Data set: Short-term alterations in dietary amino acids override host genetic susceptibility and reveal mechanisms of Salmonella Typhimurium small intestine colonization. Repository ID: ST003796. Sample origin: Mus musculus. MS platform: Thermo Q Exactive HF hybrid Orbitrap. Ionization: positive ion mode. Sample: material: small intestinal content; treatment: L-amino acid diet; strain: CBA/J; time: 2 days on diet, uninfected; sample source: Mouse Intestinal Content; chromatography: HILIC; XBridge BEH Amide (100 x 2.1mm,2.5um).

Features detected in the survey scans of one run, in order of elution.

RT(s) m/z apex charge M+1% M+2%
478 492.2417 2.7e6 2 51 -
478 529.2027 6.6e5 1 27 -
478 252.0954 3.4e5 - - -
478 365.1052 3.0e6 - - -
479 218.1136 2.6e6 1 9 -
479 432.1698 3.1e5 - - -
479 162.0761 2.5e6 - - -
479 118.0861 8.7e5 - - -
479 200.1029 4.8e5 1 10 -
479 263.1350 4.5e5 - - -
479 369.0783 5.8e5 - - -
479 104.1070 3.8e5 - - -
480 133.0608 1.3e6 - - -
480 424.1711 5.1e5 - - -
480 360.1497 7.2e5 1 15 8
480 622.2080 2.7e5 1 27 -
480 102.1278 4.5e5 - - -
481 280.0920 1.2e6 - - -
481 382.1694 3.8e5 1 15 -
481 591.3499 1.8e6 1 32 6
481 426.1603 3.0e5 1 26 -
481 155.0427 7.9e5 - - -
481 356.1814 3.9e5 - - -
482 390.2344 7.5e5 1 18 -
482 162.0761 2.7e6 - - -
483 155.0428 1.2e6 - - -
483 206.1024 4.8e5 - - -
483 745.8272 2.9e5 2 86 -
483 343.1611 4.6e5 1 16 -
483 490.1917 1.9e6 1 23 -
483 294.1812 9.2e5 - - -
483 198.1238 4.2e5 1 11 -
483 116.0342 2.8e5 - - -
484 302.1209 4.1e5 - - -
484 87.0557 3.9e5 - - -
484 219.1340 1.0e6 1 10 -
484 512.1739 4.0e5 - - -
484 162.0761 2.9e6 - - -
484 118.0862 9.1e5 - - -
484 322.1872 3.8e5 - - -
